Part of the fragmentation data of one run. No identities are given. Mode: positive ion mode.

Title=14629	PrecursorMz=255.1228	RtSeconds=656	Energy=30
{50.186, 81}
{58.254, 74}
{62.903, 99}
{111.897, 100}
{240.428, 92}
{240.559, 80}

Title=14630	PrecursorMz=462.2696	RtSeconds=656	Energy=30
{88.112, 100}
{112.347, 84}
{175.238, 90}

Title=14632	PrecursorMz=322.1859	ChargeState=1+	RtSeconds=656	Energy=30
{61.007, 85}
{98.573, 100}
{111.466, 89}
{134.667, 96}

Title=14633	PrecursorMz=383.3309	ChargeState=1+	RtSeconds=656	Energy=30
{61.258, 24}
{72.662, 26}
{77.040, 25}
{90.504, 25}
{138.555, 24}
{146.759, 28}
{174.813, 25}
{234.326, 27}
{383.331, 100}

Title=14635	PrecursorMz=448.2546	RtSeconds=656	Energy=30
{54.284, 46}
{65.361, 50}
{88.112, 100}
{112.983, 50}
{146.612, 56}
{153.711, 52}
{190.299, 47}
{275.151, 54}
{282.603, 52}

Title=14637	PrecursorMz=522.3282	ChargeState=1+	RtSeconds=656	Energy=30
{185.894, 71}
{250.253, 100}

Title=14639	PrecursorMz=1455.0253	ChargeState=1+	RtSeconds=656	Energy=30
{184.073, 100}
{581.527, 51}
{611.503, 84}
{612.509, 75}
{837.661, 57}

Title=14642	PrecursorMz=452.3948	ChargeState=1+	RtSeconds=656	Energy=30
{59.378, 86}
{99.044, 100}
{104.387, 86}
{108.309, 72}
{215.667, 68}
{423.032, 71}

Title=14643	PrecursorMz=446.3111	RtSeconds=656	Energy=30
{63.066, 37}
{88.112, 100}
{102.127, 49}
{332.728, 45}

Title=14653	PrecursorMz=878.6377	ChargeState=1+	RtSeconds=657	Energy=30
{184.073, 100}

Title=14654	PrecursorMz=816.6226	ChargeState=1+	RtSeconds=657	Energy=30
{184.073, 100}
{758.571, 9}
{761.632, 4}

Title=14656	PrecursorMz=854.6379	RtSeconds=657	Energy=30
{119.932, 6}
{184.073, 100}
{324.322, 5}
{796.604, 7}

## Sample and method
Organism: Caenorhabditis elegans
Mass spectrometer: Thermo Orbitrap ID-X Tribrid
Run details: material: whole worms (day 1 adults); genotype: osm-8(dr170) ptr-23(dr180) double mutant; method: positive mode lipidomics, C18; time: day 1 adult; medium: NGM plates with OP50, 51 mM NaCl; sample source: C.Elegans tissue
Data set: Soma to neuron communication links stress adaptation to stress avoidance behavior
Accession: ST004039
